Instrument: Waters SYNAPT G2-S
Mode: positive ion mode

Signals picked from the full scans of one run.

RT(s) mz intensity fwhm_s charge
30 221.161 1.6e2 16 -
42 196.963 9.2e2 20 -
42 171.149 8.1e2 56 -
46 130.086 1.9e3 25 -
46 110.071 1.7e3 25 -
51 162.022 2.1e3 17 -
51 154.060 1.9e3 20 -
51 245.078 1.9e3 28 -
51 186.076 1.8e3 13 -
51 124.039 1.6e3 32 -
54 226.069 2.1e3 20 -
54 204.086 1.7e3 17 -
54 159.064 1.2e3 17 -
59 347.976 1.9e3 12 -
59 261.988 8.7e2 16 -
59 223.938 8.2e2 16 -
59 198.037 7.9e2 12 -
59 265.084 7.7e2 20 -
59 101.976 7.3e2 16 -
62 339.068 2.0e3 16 -
62 297.107 1.9e3 28 -
62 230.980 1.6e3 20 -
62 173.961 1.3e3 16 -
62 173.055 1.2e3 12 -
62 186.991 8.5e2 20 -
62 145.966 7.6e2 28 -
66 197.006 1.7e3 20 -
66 157.047 1.1e3 20 -
66 227.104 8.7e2 23 -
66 111.007 7.8e2 33 -
66 124.991 7.3e2 35 -
66 156.987 4.7e2 25 -
70 258.060 2.1e3 13 -
70 242.045 2.0e3 20 -
70 418.130 1.9e3 28 -
70 101.060 1.6e3 20 -
70 383.093 1.4e3 28 -
70 224.066 1.0e3 20 -
70 378.138 9.4e2 28 -
70 283.165 9.2e2 28 -
70 224.053 8.9e2 25 -
70 189.038 7.9e2 32 -
70 289.089 6.4e2 33 -
70 284.073 6.1e2 28 -
70 168.981 4.9e2 43 -
70 206.079 3.2e2 33 -
74 198.074 1.8e3 21 -
74 222.074 1.6e3 12 -
74 172.097 1.6e3 16 -
74 249.055 1.5e3 16 -
74 362.084 1.4e3 24 -
74 242.100 6.9e2 16 -
74 186.072 5.7e2 16 -
74 188.091 5.5e2 16 -
79 194.960 1.7e3 12 -
79 121.065 1.6e3 16 -
79 167.082 1.6e3 16 -
79 267.134 1.0e3 12 -
79 349.139 8.5e2 16 -
79 281.074 7.4e2 16 -
79 308.085 6.7e2 21 -
79 125.986 5.7e2 28 -
79 121.076 5.0e2 16 -
79 186.149 4.0e2 16 -
79 376.109 4.0e2 23 -
79 261.054 3.4e2 31 -
82 136.931 2.0e3 71 -
82 163.086 1.2e3 20 -
82 350.122 8.5e2 20 -
82 185.042 8.2e2 28 -
82 112.956 4.4e2 33 -
82 197.901 4.2e2 20 -
87 261.097 1.8e3 20 -
87 143.082 1.5e3 15 -
87 236.016 1.2e3 15 -
87 168.029 1.1e3 15 -
87 248.131 7.8e2 15 -
87 332.093 4.4e2 23 -
87 215.971 4.4e2 28 -
87 151.923 3.1e2 23 -
90 303.072 1.0e3 33 -
90 164.986 6.1e2 15 -
94 149.022 2.0e3 36 -
94 112.076 1.6e3 25 -
94 166.122 1.4e3 16 -
94 255.096 1.3e3 15 -
94 195.912 1.3e3 36 -
94 413.264 6.6e2 36 -
94 190.932 5.0e2 31 -
94 182.996 5.0e2 28 -
98 155.081 1.7e3 16 -
98 113.964 1.3e3 51 -
102 242.011 1.3e3 13 -
102 273.058 1.2e3 20 -
102 128.071 8.1e2 28 -
107 195.077 1.1e3 16 -
110 199.058 2.1e3 33 -
110 193.097 1.7e3 29 -
110 182.117 1.4e3 33 -
115 222.112 2.1e3 37 -
115 125.071 2.0e3 20 -
115 426.139 1.7e3 29 -
115 100.076 1.7e3 20 -
115 162.091 1.7e3 12 -
115 310.127 1.5e3 17 -
115 160.096 1.4e3 32 -
115 212.128 1.2e3 33 -
118 299.108 2.1e3 24 -
118 241.119 2.1e3 20 -
118 216.101 2.0e3 37 -
118 210.076 1.7e3 37 -
118 288.087 1.3e3 32 -
118 292.117 9.9e2 57 -
122 282.134 2.1e3 45 -
122 264.123 1.9e3 34 -
122 168.102 1.8e3 32 -
122 326.158 1.8e3 24 -
122 396.128 1.7e3 29 -
122 223.108 1.6e3 32 -
122 297.093 1.6e3 33 -
122 187.073 1.3e3 29 -
122 110.071 1.2e3 24 -
122 386.143 1.0e3 45 -
127 252.122 2.1e3 32 -
127 280.117 2.1e3 29 -
127 427.120 1.9e3 25 -
127 366.116 1.8e3 37 -
127 208.132 1.8e3 16 -
127 218.117 1.8e3 17 -
127 121.065 1.8e3 45 -
127 123.080 1.7e3 20 -
127 175.076 1.7e3 29 -
127 254.139 1.6e3 29 -
127 411.125 1.6e3 57 -
127 384.128 1.6e3 44 -
127 369.115 1.5e3 32 -
127 302.101 1.4e3 52 -
127 278.137 1.1e3 20 -
127 436.121 1.1e3 45 -
130 231.112 2.0e3 12 -
130 260.090 2.0e3 25 -
135 235.096 2.1e3 77 -
135 209.044 1.9e3 25 -
135 189.091 1.7e3 40 -
135 161.096 1.6e3 25 -
135 227.125 1.5e3 52 -
139 183.064 2.1e3 61 -
139 249.074 2.0e3 49 -
139 266.138 1.9e3 41 -
139 265.068 1.7e3 45 -
139 275.090 1.7e3 37 -
139 309.129 1.7e3 33 -
139 293.099 1.5e3 32 -
139 323.110 1.4e3 32 -
147 185.022 2.1e3 33 -
147 215.125 1.8e3 20 -
151 105.070 1.9e3 37 -
151 233.080 1.9e3 45 -
151 379.099 1.9e3 37 -
151 119.086 1.8e3 65 -
151 179.106 1.6e3 29 -
151 290.139 1.1e3 40 -
156 203.070 1.5e3 33 -
156 133.064 1.4e3 69 -
159 403.097 2.1e3 20 -
159 293.135 1.3e3 49 -
159 167.107 1.2e3 40 -
159 245.079 1.1e3 57 -
159 291.120 1.0e3 37 -
159 237.111 9.9e2 45 -
159 273.074 9.5e2 32 -
159 217.122 9.4e2 69 -
164 335.097 2.1e3 37 -
164 317.098 1.6e3 20 -
164 373.146 1.6e3 41 -
164 277.106 1.4e3 33 -
164 193.122 1.1e3 25 -
164 471.179 1.1e3 28 -
164 219.137 7.1e2 61 -
164 323.147 6.2e2 33 -
164 216.065 5.8e2 17 -
164 159.080 5.4e2 73 -
167 205.049 9.6e2 20 -
167 187.075 4.8e2 72 -
172 145.065 1.3e3 20 -
172 187.126 6.6e2 124 -
172 171.149 6.3e2 60 -
172 189.127 4.9e2 53 -
176 388.231 2.1e3 24 -
176 131.086 1.6e3 54 -
176 279.092 1.6e3 72 -
176 109.065 1.6e3 45 -
176 145.101 1.4e3 37 -
176 107.086 1.3e3 28 -
176 121.101 8.4e2 57 -
176 128.062 7.7e2 76 -
176 163.111 6.7e2 41 -
176 215.107 5.5e2 37 -
179 304.154 1.4e3 20 -
179 295.151 1.3e3 45 -
